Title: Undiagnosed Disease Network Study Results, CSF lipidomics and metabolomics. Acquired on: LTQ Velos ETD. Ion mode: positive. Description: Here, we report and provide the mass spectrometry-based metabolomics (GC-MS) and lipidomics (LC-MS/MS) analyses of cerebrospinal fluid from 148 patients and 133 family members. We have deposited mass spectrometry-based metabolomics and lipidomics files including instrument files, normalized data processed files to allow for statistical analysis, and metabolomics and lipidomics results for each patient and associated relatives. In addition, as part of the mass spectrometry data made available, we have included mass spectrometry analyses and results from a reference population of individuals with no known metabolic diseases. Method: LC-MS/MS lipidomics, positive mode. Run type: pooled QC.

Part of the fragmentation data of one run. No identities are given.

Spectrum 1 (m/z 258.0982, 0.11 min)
S, > 30 %	239.9757 241.1178
M, 5–30 %	97.0979 151.1006 173.0154 173.9865 184.1874 186.1342 199.1050 200.0528 201.0471 210.0385 214.9003 216.9373 250.2150
W, ≤ 5 %	79.0831 128.0983 130.8685 187.0440 239.1196

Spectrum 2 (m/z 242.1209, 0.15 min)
S, > 30 %	224.1281
M, 5–30 %	122.0467 157.1287 182.1495 196.2245 201.0180
W, ≤ 5 %	168.1040 181.1544 200.1259 206.1308 225.0835

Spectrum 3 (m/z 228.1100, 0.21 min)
S, > 30 %	164.9185 193.2448 210.1182 211.2192
M, 5–30 %	157.0009 167.1470 169.1785 173.0796 175.2080 182.1552 186.0393 187.0638 195.0785 202.9966
W, ≤ 5 %	110.1312 120.9101 142.9165 147.0832 153.0107 171.1298 172.1979 191.0691 196.0920 198.0596 209.2676

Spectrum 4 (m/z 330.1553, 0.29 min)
S, > 30 %	145.1156 186.0473 210.9685 245.0199 272.0432 312.2662 313.1921
M, 5–30 %	145.8572 160.8507 165.0840 169.1512 187.0359 198.1449 207.2496 227.2651 249.1024 255.1255 256.3157 258.1230 268.2295 269.9568 270.9359 272.9173 285.8710 288.9358 294.1286 302.3389
W, ≤ 5 %	238.2897

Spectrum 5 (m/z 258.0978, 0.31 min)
S, > 30 %	198.0941 240.2848 241.1266
M, 5–30 %	98.1101 131.9769 149.9762 154.1811 157.1192 160.0475 168.2095 172.8541 184.0420 186.0493 197.2291 200.1294 201.1215 211.9740 214.1773 214.8557 216.0554 216.9936 222.1278 230.1118
W, ≤ 5 %	192.2478 199.0940 229.1818

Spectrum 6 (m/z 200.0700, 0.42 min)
S, > 30 %	182.1000
M, 5–30 %	103.1204 140.0512 144.9266 154.0062 158.1997 158.9633 165.2032 172.1748 180.9501 183.0949
W, ≤ 5 %	85.0825 116.1590 171.0249

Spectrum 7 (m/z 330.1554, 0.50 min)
S, > 30 %	186.0338 207.2500 312.0590 313.1100
M, 5–30 %	145.1809 161.0045 175.1639 199.9461 210.1213 213.2335 215.0130 220.2109 238.2994 244.8346 254.0110 258.1347 261.9449 270.2408 271.0637 272.1199 273.1078 287.6886 288.8089 289.7387 294.0845 301.0482 302.3469 307.8604

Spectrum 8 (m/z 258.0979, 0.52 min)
S, > 30 %	197.9820 215.9737 217.1590 240.2007 241.2599
M, 5–30 %	81.1151 89.0323 155.1130 156.1133 172.8482 185.9738 197.0073 200.1497 201.0446 214.0057 214.9568 220.0396 222.0816 223.1073 225.9801
W, ≤ 5 %	104.0978 210.0587

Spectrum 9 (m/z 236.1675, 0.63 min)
S, > 30 %	104.0725
M, 5–30 %	159.0565 171.1916 218.2126
W, ≤ 5 %	176.1692 187.1151 219.1349

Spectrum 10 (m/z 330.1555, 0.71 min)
S, > 30 %	186.1327 244.9298 270.0950 272.0710 311.7381 313.1796
M, 5–30 %	145.1390 187.1057 191.0630 197.1830 207.1626 211.0223 229.1404 252.9800 253.9427 255.0754 256.2900 258.1534 259.1030 268.2105 270.9358 288.0625 293.2585 294.0698 295.3369 300.9549 302.1217 312.3786

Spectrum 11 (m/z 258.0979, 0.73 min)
S, > 30 %	198.0459 215.9081 240.1905 241.1980
M, 5–30 %	70.9336 108.9415 119.9482 140.9984 142.1335 170.0642 172.9305 178.8512 184.0271 186.1205 198.9677 213.1678 214.1557 216.9341 222.0901 228.2785 230.1981 233.0865
W, ≤ 5 %	57.0131 130.1261 163.1075 195.9724 197.1615

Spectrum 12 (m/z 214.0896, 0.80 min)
S, > 30 %	172.9178 196.2480 197.2350
M, 5–30 %	140.8689 153.9852 157.0667 157.9472 168.1771 172.0204 173.9916 190.2360
W, ≤ 5 %	86.9572 133.1141 179.0754

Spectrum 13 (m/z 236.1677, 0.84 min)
S, > 30 %	104.0725
M, 5–30 %	171.1608 218.1024
W, ≤ 5 %	144.1548 159.1365 200.0320 208.0698 219.1487

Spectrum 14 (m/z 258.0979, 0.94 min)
S, > 30 %	216.8686 240.1897 241.1410
M, 5–30 %	89.9937 104.0181 118.9774 123.0381 140.0354 147.1151 148.0612 180.1235 183.1111 185.8621 194.0039 198.0872 198.9846 200.0571 212.9358 215.2188 216.0781 221.8626 223.1861 230.1082 235.0244 239.0250
W, ≤ 5 %	95.1039 214.1039 251.1762

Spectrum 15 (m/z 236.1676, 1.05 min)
S, > 30 %	104.0597
M, 5–30 %	159.2003 171.1540 218.1659
W, ≤ 5 %	55.9153 170.1844 176.0518 194.8589 200.2285 201.0899 208.1395 217.1213 218.9502

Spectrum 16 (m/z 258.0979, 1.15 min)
S, > 30 %	186.1041 198.1603 240.2231 241.0717
M, 5–30 %	111.0525 123.0784 143.0903 159.0579 166.0011 168.1599 172.9543 183.0759 195.1888 199.0706 200.0631 212.1432 215.2455 215.8713 220.0766 235.7606
W, ≤ 5 %	78.0298 216.9200 223.2149

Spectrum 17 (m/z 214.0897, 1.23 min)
S, > 30 %	97.1066 157.0951 158.1046 171.0219 196.1805 197.1319
M, 5–30 %	120.0259 123.1356 127.1620 132.1555 137.1159 140.1212 143.0985 154.1914 169.2108 169.9117 172.9960 184.0446
W, ≤ 5 %	68.9843

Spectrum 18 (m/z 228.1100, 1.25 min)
S, > 30 %	211.1480
M, 5–30 %	57.0357 109.0860 154.1805 164.9232 168.1630 169.0384 172.1380 184.1371 196.0166
W, ≤ 5 %	60.0342 129.9663 140.1041 156.0170 170.0997 186.2066 187.1384 209.1749

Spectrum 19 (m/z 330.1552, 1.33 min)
S, > 30 %	145.1371 186.0684 207.1654 245.0150 269.9007 270.9130 272.0187 313.3414
M, 5–30 %	129.0314 134.0371 142.0220 146.1887 210.9375 213.0741 223.0842 237.2994 240.8463 247.8044 248.9614 251.9167 255.1779 258.1234 267.2138 272.9255 274.0505 288.8441 293.9658 295.0509

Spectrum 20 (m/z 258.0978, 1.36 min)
S, > 30 %	199.0099 216.0177 216.9676 240.1583 241.2459
M, 5–30 %	87.1209 186.1184 194.0627 195.1624 199.8695 201.0315 201.8634 213.0559 220.1186 222.0800 223.1812 230.2084
W, ≤ 5 %	106.0053

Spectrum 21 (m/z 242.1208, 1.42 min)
S, > 30 %	182.1779 184.0976 224.2372 225.0576
M, 5–30 %	81.0898 112.9527 153.1828 157.0606 169.1257 170.1917 182.8929 197.9642 214.2060
W, ≤ 5 %	155.1635 156.1175

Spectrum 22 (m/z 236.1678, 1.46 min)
S, > 30 %	104.0094
M, 5–30 %	159.1851 171.0697 218.1976
W, ≤ 5 %	176.2107 178.1288 200.0163 219.1914

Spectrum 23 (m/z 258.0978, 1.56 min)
S, > 30 %	240.2351 241.0192
M, 5–30 %	108.0630 168.0369 171.0345 186.1034 198.0806 200.1379 213.0992 217.1003
W, ≤ 5 %	86.0485 104.0145 129.1567 136.0712 138.0782 152.1247 157.9403 163.1600 169.1171 173.8454 195.0627 202.0417 215.1069 223.0567 234.9504

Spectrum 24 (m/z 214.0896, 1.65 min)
S, > 30 %	158.1153 173.0384 196.1378
M, 5–30 %	71.9918 81.0825 82.9421 100.1039 114.1148 141.0964 149.0359 154.1225 155.1820 156.1075 161.0486 167.0539 168.0779 172.0303 176.8957 179.1002 180.1376 182.1231 186.1523 191.0601
W, ≤ 5 %	150.0868

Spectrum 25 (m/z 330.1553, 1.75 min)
S, > 30 %	186.1049 270.1178 312.0106 313.0471
M, 5–30 %	145.0991 164.8100 187.1882 207.0264 213.1530 227.2148 238.2061 241.1825 243.9954 244.9937 246.0985 247.9903 252.9327 255.2827 256.2033 258.0834 260.9787 268.2400 270.8986 284.2136 286.3468 293.9706 295.0548 321.9865

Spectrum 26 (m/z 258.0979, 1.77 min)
S, > 30 %	198.1033 240.0663 241.1649
M, 5–30 %	82.9812 136.1721 158.1147 177.2171 183.1385 185.9523 198.7905 200.0386 212.1423 213.0394 214.9177 216.1112 217.0468 219.9636 226.0928 230.2388 236.0648
W, ≤ 5 %	120.9438 123.0250 167.9295 172.9270 197.1188 201.1837 230.9435

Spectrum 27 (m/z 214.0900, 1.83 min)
S, > 30 %	80.9622 142.1203 157.1235 173.0227 179.1866 196.1606 197.2318
M, 5–30 %	56.8978 70.9446 102.1230 111.1083 152.1879 153.9963 156.1639 158.0750 169.1270 170.1531 171.8572

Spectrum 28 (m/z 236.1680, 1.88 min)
S, > 30 %	104.0954
M, 5–30 %	159.1550 171.1908 218.1795
W, ≤ 5 %	178.1797 179.0412 180.1384 190.1338

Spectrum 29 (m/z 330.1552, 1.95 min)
S, > 30 %	145.1258 186.0785 207.1910 210.9733 270.0195 271.9896 312.0265 313.0895
M, 5–30 %	107.9462 185.0829 187.1186 213.2687 227.1778 238.2685 242.2644 245.0030 248.0419 251.0321 258.2258 267.1436 270.9382 272.9434 286.1260 286.9680 288.9182 289.9660 293.9135 295.1477

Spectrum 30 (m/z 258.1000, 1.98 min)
S, > 30 %	240.1580 241.0955
M, 5–30 %	133.9684 137.0985 156.9961 172.9695 184.1415 197.1861 198.0412 216.0807 217.0132 219.9851 222.0250 222.8766 253.8876
W, ≤ 5 %	82.9899 88.1025 106.1011 174.0023 174.9539 183.1439 195.8647 198.8608 200.1546 214.9998

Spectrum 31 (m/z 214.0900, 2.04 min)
S, > 30 %	88.0193 142.1566 196.1375 197.1906
M, 5–30 %	137.9881 140.0663 154.1501 155.0838 156.9952 158.1705 170.0089 171.1310 172.8710 179.1861 184.2338 195.1067
W, ≤ 5 %	58.9094

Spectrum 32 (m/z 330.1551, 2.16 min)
S, > 30 %	145.0871 186.1649 272.1523 312.1021 313.0890
M, 5–30 %	72.9397 124.0926 141.0974 176.1736 187.1094 207.1772 209.2201 211.0296 238.2902 252.2038 256.3144 257.8880 268.3037 269.2837 273.0666 284.3071 285.2128 287.0979 288.8584 295.2438 302.3362 311.2133 315.7150

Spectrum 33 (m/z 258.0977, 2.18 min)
S, > 30 %	198.1311 240.1684 241.0273
M, 5–30 %	102.1205 104.0647 131.0259 143.1047 157.0440 162.9240 167.1237 183.1416 192.1254 195.0265 197.2226 201.1623 212.0219 216.9309 223.0542 228.1247 230.1746
W, ≤ 5 %	111.0976 142.0206 158.1071 168.1842 178.0591 180.1880 182.0113 215.1457

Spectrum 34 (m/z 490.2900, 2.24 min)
S, > 30 %	473.2385 481.0003
M, 5–30 %	455.2205 472.4214 481.7415
W, ≤ 5 %	367.2032 473.8562

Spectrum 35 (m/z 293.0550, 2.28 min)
S, > 30 %	197.0608 215.0618 261.0207 275.0387
M, 5–30 %	242.9760
W, ≤ 5 %	229.0072

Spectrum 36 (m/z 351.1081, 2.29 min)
S, > 30 %	163.1168 171.1202 191.0898 192.0957 193.1017 210.1290
M, 5–30 %	108.9174 115.0940 133.0847 133.1024 135.0846 164.1233 172.1227 194.1074 211.1344 216.8707 299.9229 303.3080 304.3142 306.7367

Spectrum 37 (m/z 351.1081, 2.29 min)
S, > 30 %	210.1781 211.1302 332.2506 333.2675
M, 5–30 %	163.1957 164.1336 171.0695 192.1337 218.1955 231.2606 293.1105 303.3283 304.3230 319.1188 331.1767
W, ≤ 5 %	155.1173 162.0766 191.0870 212.1998 253.2518 265.2564 283.1988 291.1486 292.1470 301.2433 309.2443 315.3166 334.2906

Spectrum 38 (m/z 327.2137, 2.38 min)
S, > 30 %	89.0957 133.0780 177.0893 214.1460
M, 5–30 %	221.1472 239.1365 265.1665 283.1487 309.1382 318.3097
W, ≤ 5 %	114.0668 131.0591 195.0994

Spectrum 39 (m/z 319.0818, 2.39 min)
S, > 30 %	110.0647 163.1168 272.1741
M, 5–30 %	102.0669 111.0678 133.0858 136.1755 162.1087 164.1205 190.9743 192.0964 199.1445 223.8802 235.7384 271.1675 273.1777 274.1798

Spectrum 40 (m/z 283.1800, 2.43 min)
S, > 30 %	89.0860 133.0492 177.1031
M, 5–30 %	195.1154 221.1282 239.1085 265.1425
W, ≤ 5 %	151.1099

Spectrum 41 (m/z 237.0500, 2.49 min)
S, > 30 %	204.9830
M, 5–30 %	104.1215 116.0781 119.0574 122.1437 219.1579
W, ≤ 5 %	140.9771 170.9905 181.0109 193.1258

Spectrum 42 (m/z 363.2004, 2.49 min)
S, > 30 %	215.0768
M, 5–30 %	193.0935 199.1030
W, ≤ 5 %	104.0851 104.9921 109.9437 110.0060 167.2022 287.1237 298.8780

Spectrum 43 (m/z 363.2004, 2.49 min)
S, > 30 %	193.0463 215.0296
M, 5–30 %	199.2451 221.7742 281.0591
W, ≤ 5 %	133.0148 134.1222 215.7744 243.1196 282.0594 288.2658 296.8976 305.2538 309.2694 317.1073 319.0308 331.1752 332.1937 345.2605 346.2032

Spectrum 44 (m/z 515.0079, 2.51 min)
S, > 30 %	104.9922 186.9957 268.9988

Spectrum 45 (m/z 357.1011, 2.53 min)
S, > 30 %	193.0826
M, 5–30 %	297.0303 348.7548
W, ≤ 5 %	186.9951 301.0438

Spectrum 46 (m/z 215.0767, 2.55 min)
S, > 30 %	119.0869
M, 5–30 %	97.1100 101.0644 165.0854 171.1839 172.0899 197.1576
W, ≤ 5 %	150.0921 182.9460 193.2217 196.2073

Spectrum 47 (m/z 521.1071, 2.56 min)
S, > 30 %	350.9974 503.2986 504.3102
M, 5–30 %	461.0987
W, ≤ 5 %	269.0397 349.3339 439.1186 460.4844

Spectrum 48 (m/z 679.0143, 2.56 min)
S, > 30 %	186.9957 268.9988
M, 5–30 %	104.9922
W, ≤ 5 %	351.0018

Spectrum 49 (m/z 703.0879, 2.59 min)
S, > 30 %	350.9442 382.9323
M, 5–30 %	620.8987
W, ≤ 5 %	538.8583 670.9993

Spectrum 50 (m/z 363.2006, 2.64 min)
S, > 30 %	215.0768
M, 5–30 %	193.0937 199.1034
W, ≤ 5 %	118.8472 214.7797 231.0202 287.9251 308.2056 357.6880

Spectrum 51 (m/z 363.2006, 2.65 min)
S, > 30 %	193.0699 215.0553
M, 5–30 %	281.0750 297.2256
W, ≤ 5 %	95.0674 199.1479 282.1582 298.1585 299.2573 303.2203 305.2904 307.3805 319.0035 327.2149 345.1960 346.1074
